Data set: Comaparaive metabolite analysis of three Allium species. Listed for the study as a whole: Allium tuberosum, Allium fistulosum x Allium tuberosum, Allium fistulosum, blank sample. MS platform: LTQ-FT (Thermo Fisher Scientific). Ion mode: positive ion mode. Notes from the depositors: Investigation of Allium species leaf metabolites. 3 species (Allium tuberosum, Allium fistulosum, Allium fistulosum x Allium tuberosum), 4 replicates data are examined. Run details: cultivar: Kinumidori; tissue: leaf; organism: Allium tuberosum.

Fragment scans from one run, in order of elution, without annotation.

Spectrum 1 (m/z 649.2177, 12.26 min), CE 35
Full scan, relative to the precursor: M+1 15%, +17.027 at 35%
mass=630.9374 ab=100
mass=586.8098 ab=29
mass=576.2004 ab=43
mass=561.2939 ab=20
mass=542.5850 ab=12
mass=518.5723 ab=8
mass=517.9033 ab=10
mass=517.0178 ab=14
mass=516.3130 ab=41
mass=515.3959 ab=14
mass=458.9400 ab=45
mass=441.4030 ab=16
mass=433.3630 ab=9
mass=427.2506 ab=17
mass=410.0583 ab=14
mass=406.0463 ab=17
mass=404.9882 ab=15
mass=307.0134 ab=19

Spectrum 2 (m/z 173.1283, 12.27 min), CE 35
mass=163.9073 ab=5
mass=155.0220 ab=45
mass=149.8951 ab=6
mass=145.1339 ab=19
mass=143.1132 ab=12
mass=132.0283 ab=100
mass=129.0603 ab=5
mass=127.0188 ab=12
mass=117.1238 ab=15
mass=59.0471 ab=9

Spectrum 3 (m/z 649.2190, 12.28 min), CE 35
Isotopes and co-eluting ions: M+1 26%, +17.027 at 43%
mass=631.4180 ab=15
mass=603.8289 ab=9
mass=588.6799 ab=18
mass=581.0539 ab=17
mass=556.2786 ab=32
mass=539.6169 ab=8
mass=534.0994 ab=28
mass=513.0283 ab=12
mass=473.9819 ab=23
mass=460.4056 ab=10
mass=458.6976 ab=100
mass=423.3594 ab=18
mass=364.9157 ab=16
mass=343.1058 ab=12
mass=322.6786 ab=18
mass=307.1162 ab=18
mass=284.8424 ab=65
mass=254.9934 ab=7

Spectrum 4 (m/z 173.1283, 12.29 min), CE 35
mass=163.9919 ab=5
mass=160.8346 ab=8
mass=156.0579 ab=7
mass=155.1118 ab=37
mass=150.0181 ab=9
mass=145.1295 ab=13
mass=131.9878 ab=100
mass=129.0602 ab=7
mass=127.0850 ab=10
mass=117.1308 ab=17
mass=59.0740 ab=5

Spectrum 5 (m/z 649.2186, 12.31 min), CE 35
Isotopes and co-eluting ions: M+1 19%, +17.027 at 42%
mass=640.1926 ab=87
mass=630.8235 ab=83
mass=621.0434 ab=76
mass=620.0433 ab=28
mass=605.1357 ab=37
mass=516.6502 ab=89
mass=501.1500 ab=100
mass=486.9828 ab=52
mass=469.7361 ab=32
mass=458.9360 ab=32
mass=447.3605 ab=38
mass=428.6564 ab=38
mass=395.0109 ab=32
mass=381.7909 ab=26
mass=365.3270 ab=31
mass=352.8658 ab=32
mass=326.8201 ab=47
mass=325.1318 ab=62

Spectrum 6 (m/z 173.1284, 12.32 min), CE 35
mass=156.0505 ab=10
mass=155.0192 ab=35
mass=145.0079 ab=16
mass=143.0726 ab=11
mass=131.9930 ab=100
mass=126.9910 ab=12
mass=117.0642 ab=17

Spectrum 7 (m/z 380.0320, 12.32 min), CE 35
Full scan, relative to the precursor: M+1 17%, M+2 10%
mass=312.0047 ab=100
mass=311.2428 ab=33
mass=309.9802 ab=5

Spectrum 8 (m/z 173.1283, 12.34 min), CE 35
mass=160.8068 ab=11
mass=156.1344 ab=5
mass=155.0163 ab=44
mass=153.0174 ab=4
mass=150.0232 ab=8
mass=145.0987 ab=26
mass=143.0091 ab=18
mass=131.9981 ab=100
mass=130.0715 ab=8
mass=127.1234 ab=12
mass=115.0074 ab=6

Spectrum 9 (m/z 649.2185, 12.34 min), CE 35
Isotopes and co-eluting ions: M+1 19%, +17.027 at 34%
mass=639.8890 ab=65
mass=630.9045 ab=100
mass=622.0551 ab=91
mass=612.7682 ab=27
mass=598.0038 ab=26
mass=591.1640 ab=41
mass=518.8973 ab=62
mass=517.8887 ab=62
mass=498.4694 ab=24
mass=495.1346 ab=27
mass=473.9596 ab=59
mass=458.8683 ab=52
mass=433.2601 ab=24
mass=426.9664 ab=29
mass=318.3495 ab=59
mass=307.1282 ab=39
mass=284.7578 ab=41
mass=254.8586 ab=31

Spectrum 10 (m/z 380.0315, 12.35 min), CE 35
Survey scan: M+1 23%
mass=311.9514 ab=100
mass=311.2278 ab=14

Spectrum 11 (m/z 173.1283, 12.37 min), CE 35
mass=156.0695 ab=8
mass=155.0016 ab=36
mass=153.0622 ab=5
mass=150.1418 ab=5
mass=145.1026 ab=26
mass=143.0003 ab=11
mass=132.0211 ab=100
mass=129.0258 ab=11
mass=127.0870 ab=12
mass=116.9848 ab=9

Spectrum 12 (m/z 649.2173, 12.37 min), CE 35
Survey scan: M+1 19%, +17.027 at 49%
mass=630.9440 ab=38
mass=612.5472 ab=49
mass=595.9157 ab=38
mass=587.6955 ab=14
mass=564.5953 ab=88
mass=556.2406 ab=26
mass=538.3995 ab=43
mass=535.8445 ab=44
mass=531.1146 ab=60
mass=513.8620 ab=15
mass=501.2846 ab=46
mass=496.9500 ab=14
mass=495.1752 ab=48
mass=463.2482 ab=33
mass=459.1892 ab=100
mass=454.9707 ab=13
mass=450.2087 ab=15
mass=436.0320 ab=48

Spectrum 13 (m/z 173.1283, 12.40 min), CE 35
mass=156.1370 ab=10
mass=155.0887 ab=52
mass=150.0672 ab=5
mass=145.0481 ab=34
mass=142.9398 ab=15
mass=131.9649 ab=100
mass=131.1543 ab=32
mass=130.1279 ab=9
mass=129.0233 ab=10
mass=127.1221 ab=8
mass=117.1172 ab=4
mass=99.0360 ab=5

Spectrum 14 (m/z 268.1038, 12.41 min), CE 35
mass=136.0798 ab=100

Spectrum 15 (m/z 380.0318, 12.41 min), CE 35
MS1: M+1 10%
mass=312.0093 ab=100
mass=311.2864 ab=15

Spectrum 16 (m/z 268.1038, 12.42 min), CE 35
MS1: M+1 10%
mass=136.0869 ab=100

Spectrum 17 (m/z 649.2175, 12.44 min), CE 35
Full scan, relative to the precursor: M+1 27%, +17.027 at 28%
mass=632.2992 ab=96
mass=631.2444 ab=42
mass=621.4761 ab=30
mass=620.5025 ab=64
mass=619.0889 ab=100
mass=613.4122 ab=64
mass=612.7585 ab=93
mass=605.9680 ab=41
mass=580.7571 ab=43
mass=576.9254 ab=53
mass=531.1257 ab=27
mass=516.4847 ab=70
mass=500.9028 ab=22
mass=468.3082 ab=58
mass=427.3074 ab=90
mass=401.1312 ab=46
mass=398.9976 ab=31
mass=264.1583 ab=57

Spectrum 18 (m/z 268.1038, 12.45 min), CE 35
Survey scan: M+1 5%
mass=136.0693 ab=100

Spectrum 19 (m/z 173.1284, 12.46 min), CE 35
mass=156.1220 ab=6
mass=155.0326 ab=22
mass=145.0898 ab=27
mass=132.0688 ab=100
mass=129.0301 ab=9
mass=127.0741 ab=6
mass=117.1414 ab=6

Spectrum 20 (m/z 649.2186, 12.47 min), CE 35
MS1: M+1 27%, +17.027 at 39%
mass=639.9527 ab=60
mass=633.2370 ab=52
mass=631.8928 ab=55
mass=593.2455 ab=17
mass=587.5686 ab=35
mass=584.1614 ab=13
mass=569.8654 ab=31
mass=531.0443 ab=45
mass=516.3604 ab=26
mass=512.3711 ab=63
mass=487.4857 ab=29
mass=475.1019 ab=26
mass=458.7719 ab=53
mass=456.7678 ab=10
mass=434.4084 ab=8
mass=325.0591 ab=100
mass=285.0983 ab=20
mass=231.1454 ab=20

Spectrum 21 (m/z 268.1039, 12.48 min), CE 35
mass=136.0909 ab=100

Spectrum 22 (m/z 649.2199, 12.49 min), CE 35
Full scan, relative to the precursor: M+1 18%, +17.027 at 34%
mass=631.4140 ab=54
mass=621.8340 ab=88
mass=614.6518 ab=56
mass=613.4528 ab=50
mass=594.5648 ab=57
mass=588.8848 ab=25
mass=585.4168 ab=76
mass=569.0614 ab=50
mass=533.3587 ab=22
mass=516.4927 ab=100
mass=500.9859 ab=88
mass=473.7010 ab=24
mass=459.1474 ab=33
mass=456.8323 ab=53
mass=427.1511 ab=58
mass=411.9180 ab=44
mass=397.1025 ab=64
mass=336.9941 ab=36

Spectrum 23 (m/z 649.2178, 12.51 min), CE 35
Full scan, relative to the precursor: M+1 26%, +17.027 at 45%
mass=636.8845 ab=47
mass=631.1926 ab=47
mass=609.0316 ab=28
mass=605.7955 ab=91
mass=582.4653 ab=100
mass=570.0430 ab=21
mass=559.2316 ab=28
mass=544.3805 ab=20
mass=532.8941 ab=32
mass=512.8337 ab=54
mass=502.9703 ab=34
mass=501.2858 ab=39
mass=457.1752 ab=43
mass=393.1538 ab=27
mass=365.2368 ab=32
mass=326.8297 ab=60
mass=324.9114 ab=69
mass=310.0213 ab=60

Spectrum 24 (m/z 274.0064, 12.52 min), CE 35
mass=256.1292 ab=15
mass=255.1560 ab=6
mass=250.9852 ab=12
mass=232.9080 ab=100
mass=228.0867 ab=16

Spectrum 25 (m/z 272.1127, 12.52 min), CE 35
mass=254.1114 ab=100
mass=236.1102 ab=16
mass=218.0993 ab=6
mass=176.0515 ab=11
mass=152.1047 ab=11
mass=146.0867 ab=5
mass=134.1069 ab=18
mass=110.1363 ab=95

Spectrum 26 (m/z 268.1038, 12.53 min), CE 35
mass=136.0934 ab=100

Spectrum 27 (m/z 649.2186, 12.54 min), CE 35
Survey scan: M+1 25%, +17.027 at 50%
mass=634.1245 ab=20
mass=630.4700 ab=100
mass=620.2912 ab=21
mass=613.2222 ab=19
mass=591.8604 ab=23
mass=560.2654 ab=17
mass=559.2197 ab=40
mass=554.2623 ab=33
mass=516.9363 ab=21
mass=498.3013 ab=32
mass=459.0250 ab=26
mass=456.9376 ab=56
mass=404.8246 ab=46
mass=327.1323 ab=31
mass=285.0752 ab=64
mass=268.9301 ab=18
mass=255.1736 ab=51
mass=213.1803 ab=36

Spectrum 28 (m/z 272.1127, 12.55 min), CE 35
mass=254.1017 ab=100
mass=236.1597 ab=16
mass=218.1054 ab=6
mass=176.0692 ab=9
mass=152.0906 ab=13
mass=134.0865 ab=20
mass=110.1484 ab=94

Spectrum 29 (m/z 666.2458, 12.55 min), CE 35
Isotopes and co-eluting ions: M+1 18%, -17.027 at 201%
mass=651.1724 ab=9
mass=649.9710 ab=6
mass=648.7808 ab=100
mass=630.9731 ab=13
mass=629.9595 ab=5
mass=622.0634 ab=6
mass=518.1138 ab=6
mass=516.4886 ab=18
mass=501.1880 ab=4
mass=499.2255 ab=6
mass=475.0646 ab=4
mass=458.6837 ab=22
mass=457.0435 ab=8
mass=443.8528 ab=9
mass=364.9517 ab=10
mass=287.0827 ab=5
mass=284.8526 ab=12
mass=270.9516 ab=5

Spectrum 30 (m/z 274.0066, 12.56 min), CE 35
mass=265.0378 ab=4
mass=255.9851 ab=30
mass=255.0794 ab=20
mass=250.9139 ab=15
mass=246.0169 ab=12
mass=232.9989 ab=100
mass=228.0610 ab=9
mass=208.1339 ab=5
mass=186.0445 ab=4
mass=134.1039 ab=4
mass=112.1277 ab=5
mass=111.0831 ab=9

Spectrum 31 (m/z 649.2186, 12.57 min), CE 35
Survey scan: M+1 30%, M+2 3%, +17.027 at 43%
mass=630.9249 ab=84
mass=626.4026 ab=100
mass=554.0974 ab=43
mass=552.3491 ab=11
mass=549.1386 ab=41
mass=516.3633 ab=21
mass=497.3637 ab=36
mass=483.1715 ab=19
mass=469.1368 ab=19
mass=457.0622 ab=69
mass=445.9709 ab=19
mass=427.1716 ab=13
mass=397.0427 ab=55
mass=364.8975 ab=25
mass=326.3735 ab=27
mass=307.1650 ab=67
mass=284.8895 ab=37
mass=254.8839 ab=27

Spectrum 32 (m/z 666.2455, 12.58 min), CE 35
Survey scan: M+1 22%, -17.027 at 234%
mass=651.0292 ab=7
mass=648.8423 ab=100
mass=648.2109 ab=15
mass=630.9001 ab=7
mass=630.1588 ab=5
mass=628.8837 ab=14
mass=558.9053 ab=13
mass=545.3414 ab=6
mass=516.7625 ab=45
mass=458.7960 ab=24
mass=456.8587 ab=15
mass=444.4899 ab=10
mass=426.9418 ab=4
mass=364.6738 ab=5
mass=342.7941 ab=6
mass=326.9801 ab=5
mass=325.0442 ab=9
mass=306.8484 ab=5

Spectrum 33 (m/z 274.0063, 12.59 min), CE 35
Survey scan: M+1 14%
mass=256.0395 ab=28
mass=255.2967 ab=17
mass=254.0791 ab=5
mass=250.8466 ab=12
mass=246.0141 ab=10
mass=233.0822 ab=100
mass=230.1417 ab=9
mass=228.0048 ab=31
mass=227.0190 ab=5
mass=218.1973 ab=5
mass=210.2219 ab=6
mass=207.8180 ab=6
mass=203.1233 ab=5
mass=186.0799 ab=13
mass=111.0215 ab=6

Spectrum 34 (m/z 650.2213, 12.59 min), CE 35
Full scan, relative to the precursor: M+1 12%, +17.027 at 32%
mass=638.3855 ab=15
mass=632.1838 ab=46
mass=624.3965 ab=17
mass=604.1332 ab=61
mass=597.2165 ab=16
mass=589.2347 ab=13
mass=586.2495 ab=57
mass=564.7820 ab=34
mass=559.6746 ab=29
mass=529.0806 ab=24
mass=501.3192 ab=77
mass=486.2046 ab=43
mass=474.9739 ab=21
mass=458.2650 ab=36
mass=438.4858 ab=52
mass=428.2959 ab=15
mass=427.4417 ab=27
mass=364.1768 ab=100

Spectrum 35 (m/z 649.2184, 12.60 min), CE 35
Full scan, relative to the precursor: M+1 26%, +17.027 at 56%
mass=631.1856 ab=85
mass=604.3585 ab=47
mass=600.1823 ab=32
mass=587.8543 ab=21
mass=585.7712 ab=100
mass=585.0057 ab=66
mass=500.8572 ab=40
mass=496.8428 ab=46
mass=480.3927 ab=35
mass=477.1375 ab=51
mass=471.0090 ab=21
mass=458.7811 ab=25
mass=457.3206 ab=29
mass=441.0029 ab=44
mass=364.6785 ab=23
mass=309.2248 ab=28
mass=307.0161 ab=44
mass=280.1573 ab=39

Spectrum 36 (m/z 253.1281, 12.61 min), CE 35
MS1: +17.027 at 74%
mass=236.9628 ab=22
mass=235.0965 ab=27
mass=221.0092 ab=5
mass=217.0093 ab=29
mass=211.1332 ab=5
mass=208.1855 ab=21
mass=207.2076 ab=15
mass=199.1749 ab=13
mass=197.1491 ab=6
mass=169.0776 ab=5
mass=163.0303 ab=100
mass=145.0824 ab=48
mass=127.0529 ab=16
mass=91.0677 ab=6

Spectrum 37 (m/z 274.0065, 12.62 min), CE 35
mass=265.2335 ab=5
mass=258.9773 ab=15
mass=256.3161 ab=24
mass=250.8404 ab=11
mass=246.2337 ab=18
mass=241.0321 ab=5
mass=232.9344 ab=100
mass=230.1256 ab=5
mass=229.1672 ab=7
mass=228.0853 ab=30
mass=217.2414 ab=6
mass=213.2164 ab=5
mass=210.1426 ab=4
mass=203.0400 ab=5
mass=201.0995 ab=5
mass=163.0097 ab=9
mass=159.0835 ab=4
mass=153.0277 ab=4

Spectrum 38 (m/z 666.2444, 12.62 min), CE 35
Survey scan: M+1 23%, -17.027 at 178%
mass=651.0472 ab=51
mass=649.4208 ab=28
mass=648.5299 ab=80
mass=629.3114 ab=36
mass=621.0285 ab=31
mass=619.9749 ab=45
mass=609.8352 ab=45
mass=604.6321 ab=31
mass=571.5437 ab=47
mass=558.8019 ab=83
mass=533.7357 ab=100
mass=528.5099 ab=26
mass=502.1456 ab=38
mass=498.3320 ab=26
mass=439.7658 ab=26
mass=401.7250 ab=26
mass=337.1714 ab=74
mass=285.1519 ab=28

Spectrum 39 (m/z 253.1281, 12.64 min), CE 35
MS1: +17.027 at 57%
mass=245.1684 ab=7
mass=236.9837 ab=11
mass=235.9138 ab=5
mass=235.1067 ab=25
mass=230.2352 ab=7
mass=225.1949 ab=15
mass=216.8486 ab=16
mass=212.1117 ab=6
mass=209.0257 ab=7
mass=208.1684 ab=30
mass=207.0916 ab=17
mass=198.9829 ab=11
mass=197.2298 ab=6
mass=168.9792 ab=6
mass=162.9511 ab=100
mass=145.0982 ab=49
mass=127.1596 ab=17
mass=85.0507 ab=11

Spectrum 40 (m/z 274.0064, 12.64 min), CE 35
mass=265.1660 ab=45
mass=259.2248 ab=8
mass=257.2203 ab=14
mass=256.0271 ab=100
mass=255.2242 ab=47
mass=250.9047 ab=26
mass=246.1099 ab=35
mass=233.1064 ab=92
mass=232.2793 ab=14
mass=230.2068 ab=12
mass=229.1277 ab=34
mass=228.1631 ab=77
mass=211.9125 ab=10
mass=208.1215 ab=21
mass=204.9339 ab=8
mass=200.0797 ab=8
mass=185.9506 ab=19
mass=171.1380 ab=8

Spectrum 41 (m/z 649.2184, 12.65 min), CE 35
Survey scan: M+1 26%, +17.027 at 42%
mass=644.4700 ab=64
mass=632.2068 ab=33
mass=631.5558 ab=65
mass=630.8884 ab=27
mass=560.9328 ab=32
mass=560.0577 ab=62
mass=522.3671 ab=26
mass=505.1160 ab=53
mass=501.0597 ab=54
mass=488.5609 ab=100
mass=487.5609 ab=91
mass=445.1664 ab=22
mass=374.2342 ab=24
mass=353.0650 ab=40
mass=349.9971 ab=67
mass=326.8878 ab=26
mass=295.3691 ab=25
mass=284.9359 ab=22

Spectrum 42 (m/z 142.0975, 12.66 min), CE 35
mass=114.0553 ab=8
mass=97.9900 ab=100

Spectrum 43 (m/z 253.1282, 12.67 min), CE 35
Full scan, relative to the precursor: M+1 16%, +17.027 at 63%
mass=237.0117 ab=5
mass=235.1115 ab=17
mass=225.0506 ab=6
mass=217.0309 ab=21
mass=208.2113 ab=12
mass=207.0323 ab=6
mass=199.0938 ab=22
mass=169.0988 ab=5
mass=162.9848 ab=100
mass=145.0853 ab=44
mass=127.0965 ab=14

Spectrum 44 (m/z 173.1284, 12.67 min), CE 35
mass=164.0057 ab=5
mass=160.9819 ab=14
mass=155.0607 ab=22
mass=153.1815 ab=7
mass=150.0410 ab=8
mass=145.0928 ab=7
mass=143.0749 ab=6
mass=132.0684 ab=100
mass=131.1191 ab=14
mass=127.0114 ab=10
mass=121.0695 ab=11
mass=117.1094 ab=8

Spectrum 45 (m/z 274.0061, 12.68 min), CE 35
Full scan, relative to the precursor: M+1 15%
mass=272.1099 ab=11
mass=265.1560 ab=13
mass=264.0381 ab=23
mass=259.0129 ab=14
mass=256.1614 ab=54
mass=246.0773 ab=33
mass=244.1106 ab=15
mass=232.9390 ab=100
mass=232.2170 ab=12
mass=231.1049 ab=19
mass=229.7669 ab=23
mass=228.7408 ab=17
mass=228.0163 ab=75
mass=213.8426 ab=27
mass=208.1420 ab=25
mass=189.1151 ab=12
mass=186.1242 ab=20
mass=148.9789 ab=12

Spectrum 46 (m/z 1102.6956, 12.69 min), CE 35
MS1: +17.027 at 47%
mass=1084.6735 ab=37
mass=1083.9148 ab=6
mass=1044.4514 ab=35
mass=989.4532 ab=7
mass=971.3241 ab=8
mass=893.3855 ab=11
mass=892.3286 ab=6
mass=891.6938 ab=6
mass=746.2664 ab=7
mass=745.3082 ab=5
mass=666.3667 ab=100
mass=665.3237 ab=90
mass=648.2289 ab=25
mass=647.2333 ab=18
mass=608.2299 ab=6
mass=607.3190 ab=7
mass=486.3506 ab=17
mass=485.1329 ab=8

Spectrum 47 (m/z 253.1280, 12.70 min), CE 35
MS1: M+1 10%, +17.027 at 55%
mass=235.1974 ab=8
mass=216.9649 ab=24
mass=208.2412 ab=6
mass=207.0968 ab=5
mass=199.0823 ab=16
mass=169.0178 ab=5
mass=162.9990 ab=100
mass=145.0766 ab=39
mass=127.0207 ab=15
mass=91.0350 ab=5
mass=84.9793 ab=6

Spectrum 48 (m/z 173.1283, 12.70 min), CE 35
mass=161.8444 ab=11
mass=156.0065 ab=6
mass=155.0264 ab=29
mass=153.0837 ab=36
mass=152.1653 ab=43
mass=145.1862 ab=14
mass=143.0102 ab=7
mass=132.0279 ab=100
mass=131.1598 ab=13
mass=127.1429 ab=12
mass=116.9987 ab=7
mass=59.0015 ab=7

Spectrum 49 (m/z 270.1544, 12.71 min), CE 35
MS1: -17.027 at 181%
mass=252.9236 ab=100

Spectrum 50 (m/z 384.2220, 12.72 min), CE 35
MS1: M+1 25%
mass=253.1475 ab=4
mass=132.1263 ab=100

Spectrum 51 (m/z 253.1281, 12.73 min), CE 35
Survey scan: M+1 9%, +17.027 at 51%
mass=237.0203 ab=8
mass=235.0847 ab=15
mass=221.1691 ab=6
mass=217.0504 ab=25
mass=212.0259 ab=13
mass=208.1136 ab=15
mass=207.0018 ab=9
mass=199.1214 ab=24
mass=197.1940 ab=6
mass=169.0971 ab=12
mass=163.0207 ab=100
mass=157.0750 ab=7
mass=151.0715 ab=5
mass=144.9960 ab=40
mass=127.1187 ab=14
mass=90.9472 ab=7

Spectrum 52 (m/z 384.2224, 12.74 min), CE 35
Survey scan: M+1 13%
mass=132.0665 ab=100

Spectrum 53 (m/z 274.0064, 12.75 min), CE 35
mass=258.8593 ab=9
mass=258.0356 ab=13
mass=257.1465 ab=14
mass=256.0196 ab=100
mass=255.1766 ab=34
mass=250.9032 ab=9
mass=246.0570 ab=59
mass=233.0288 ab=59
mass=230.1762 ab=16
mass=229.1143 ab=16
mass=228.1503 ab=60
mass=217.0829 ab=12
mass=208.1121 ab=26
mass=203.2364 ab=8
mass=202.1550 ab=9
mass=201.1301 ab=18
mass=185.8450 ab=36
mass=184.9637 ab=11

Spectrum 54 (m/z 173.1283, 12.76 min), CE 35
mass=161.1351 ab=4
mass=156.1505 ab=6
mass=155.0444 ab=21
mass=132.0526 ab=100
mass=130.9907 ab=17
mass=126.9499 ab=10

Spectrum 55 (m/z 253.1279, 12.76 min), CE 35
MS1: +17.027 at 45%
mass=243.8591 ab=16
mass=237.0449 ab=25
mass=235.0690 ab=27
mass=229.9190 ab=11
mass=225.2516 ab=10
mass=221.1111 ab=12
mass=217.0491 ab=33
mass=212.0878 ab=22
mass=211.0938 ab=13
mass=208.0536 ab=23
mass=207.0632 ab=11
mass=199.0178 ab=21
mass=197.0854 ab=13
mass=169.1129 ab=12
mass=162.9914 ab=100
mass=145.0219 ab=36
mass=127.0801 ab=7
mass=85.0038 ab=7

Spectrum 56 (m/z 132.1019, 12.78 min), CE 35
mass=86.1099 ab=100

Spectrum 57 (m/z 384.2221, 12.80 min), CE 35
mass=132.1330 ab=100

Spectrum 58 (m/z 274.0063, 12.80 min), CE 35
mass=269.1202 ab=12
mass=259.0536 ab=12
mass=257.0903 ab=12
mass=256.0091 ab=100
mass=245.9609 ab=55
mass=244.9608 ab=13
mass=233.0524 ab=85
mass=232.1287 ab=32
mass=230.0098 ab=28
mass=228.0283 ab=67
mass=227.1131 ab=28
mass=222.0531 ab=11
mass=212.1689 ab=17
mass=208.0678 ab=25
mass=203.1360 ab=15
mass=202.2265 ab=22
mass=176.0696 ab=12
mass=175.0977 ab=12

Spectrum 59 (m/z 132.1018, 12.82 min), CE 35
mass=86.2000 ab=100

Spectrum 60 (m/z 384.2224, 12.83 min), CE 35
mass=252.9284 ab=4
mass=132.1430 ab=100

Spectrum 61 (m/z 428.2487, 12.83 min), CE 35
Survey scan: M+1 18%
mass=418.9278 ab=9
mass=411.1304 ab=10
mass=409.7511 ab=27
mass=399.8786 ab=6
mass=382.1330 ab=10
mass=375.8023 ab=5
mass=341.2589 ab=5
mass=338.0630 ab=5
mass=297.0045 ab=100
mass=296.2994 ab=22
mass=279.0859 ab=7
mass=268.9190 ab=8
mass=266.2121 ab=6
mass=134.9661 ab=86

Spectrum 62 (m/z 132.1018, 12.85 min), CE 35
mass=86.0963 ab=100

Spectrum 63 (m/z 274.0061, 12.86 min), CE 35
mass=259.1750 ab=24
mass=256.2471 ab=100
mass=255.2357 ab=44
mass=250.7221 ab=19
mass=246.0391 ab=74
mass=233.0816 ab=89
mass=232.0281 ab=24
mass=230.1016 ab=74
mass=228.1521 ab=77
mass=212.1024 ab=16
mass=202.0910 ab=38
mass=199.2502 ab=22
mass=184.0420 ab=16
mass=178.1103 ab=26
mass=177.2180 ab=33
mass=163.0934 ab=19
mass=151.0946 ab=16
mass=149.1447 ab=20

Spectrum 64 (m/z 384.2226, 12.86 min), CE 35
mass=366.0942 ab=5
mass=252.9210 ab=4
mass=132.1066 ab=100

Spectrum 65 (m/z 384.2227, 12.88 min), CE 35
mass=366.1291 ab=13
mass=365.2319 ab=4
mass=264.0753 ab=6
mass=132.0930 ab=100

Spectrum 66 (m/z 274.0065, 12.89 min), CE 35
mass=259.0059 ab=12
mass=256.9628 ab=12
mass=256.0558 ab=100
mass=255.2614 ab=23
mass=251.0689 ab=8
mass=246.0952 ab=49
mass=243.9953 ab=12
mass=238.7810 ab=10
mass=232.8564 ab=70
mass=230.1050 ab=10
mass=229.0152 ab=22
mass=228.1808 ab=32
mass=217.1347 ab=10
mass=211.1426 ab=8
mass=210.0794 ab=9
mass=201.9353 ab=9
mass=201.0337 ab=8
mass=163.0022 ab=9

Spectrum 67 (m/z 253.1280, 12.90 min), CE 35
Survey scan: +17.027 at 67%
mass=237.0471 ab=10
mass=235.0737 ab=26
mass=225.0683 ab=4
mass=221.0505 ab=6
mass=216.9020 ab=28
mass=212.1024 ab=9
mass=208.9638 ab=6
mass=208.1523 ab=26
mass=207.1372 ab=20
mass=199.0017 ab=37
mass=169.1351 ab=10
mass=162.9532 ab=100
mass=157.0335 ab=7
mass=145.0645 ab=45
mass=136.1212 ab=5
mass=127.0854 ab=10
mass=91.0280 ab=11
mass=85.0853 ab=13

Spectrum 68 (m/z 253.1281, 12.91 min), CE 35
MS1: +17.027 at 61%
mass=236.9922 ab=23
mass=234.9549 ab=22
mass=221.0883 ab=7
mass=217.1032 ab=26
mass=212.0337 ab=7
mass=208.2120 ab=23
mass=207.1188 ab=9
mass=199.1060 ab=34
mass=197.0707 ab=4
mass=169.1361 ab=9
mass=162.9986 ab=100
mass=157.1786 ab=8
mass=145.0770 ab=38
mass=127.1171 ab=18
mass=90.9913 ab=17
mass=85.0630 ab=6
mass=73.0550 ab=8

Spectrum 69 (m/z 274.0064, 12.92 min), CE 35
mass=265.1165 ab=23
mass=259.0096 ab=28
mass=256.0181 ab=100
mass=255.2859 ab=65
mass=251.1245 ab=14
mass=246.0873 ab=62
mass=244.1133 ab=51
mass=232.9612 ab=97
mass=232.0543 ab=13
mass=230.1698 ab=38
mass=229.0728 ab=25
mass=228.0669 ab=32
mass=217.1031 ab=24
mass=215.1351 ab=24
mass=203.1636 ab=23
mass=190.9980 ab=17
mass=159.1488 ab=13
mass=156.1055 ab=13

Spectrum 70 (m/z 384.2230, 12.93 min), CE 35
mass=366.0729 ab=100
mass=348.0897 ab=14
mass=330.2709 ab=4
mass=264.0837 ab=42
mass=263.1174 ab=16
mass=246.1538 ab=5
mass=222.1299 ab=7
mass=204.1074 ab=5
mass=132.1190 ab=74

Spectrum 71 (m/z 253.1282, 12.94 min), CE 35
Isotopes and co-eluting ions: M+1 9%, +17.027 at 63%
mass=235.0369 ab=8
mass=217.0939 ab=17
mass=207.1024 ab=6
mass=199.0062 ab=20
mass=169.1204 ab=9
mass=162.8968 ab=100
mass=157.0618 ab=7
mass=145.0161 ab=36
mass=127.1167 ab=11
mass=91.0122 ab=14

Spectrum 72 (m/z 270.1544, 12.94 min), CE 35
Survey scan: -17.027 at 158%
mass=255.0016 ab=8
mass=252.9996 ab=100
mass=252.3138 ab=27
mass=241.8988 ab=16
mass=229.0111 ab=10
mass=225.9858 ab=6
mass=224.1084 ab=5
mass=181.9548 ab=5
mass=155.0532 ab=24

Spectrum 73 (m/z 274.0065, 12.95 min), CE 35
mass=266.8044 ab=16
mass=265.1974 ab=10
mass=258.9601 ab=26
mass=256.0559 ab=72
mass=255.2334 ab=93
mass=246.3064 ab=20
mass=244.1529 ab=82
mass=232.9001 ab=55
mass=230.0738 ab=24
mass=229.0343 ab=68
mass=228.0519 ab=100
mass=217.2427 ab=28
mass=215.8244 ab=17
mass=210.1801 ab=14
mass=208.2640 ab=17
mass=206.9859 ab=18
mass=186.0310 ab=19
mass=147.0983 ab=10

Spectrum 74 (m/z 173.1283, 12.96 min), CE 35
mass=162.0066 ab=13
mass=161.0743 ab=9
mass=154.9476 ab=21
mass=153.1484 ab=38
mass=145.1246 ab=9
mass=143.1338 ab=11
mass=132.0642 ab=100
mass=131.1678 ab=13
mass=129.1414 ab=4
mass=126.9893 ab=7
mass=117.0301 ab=6
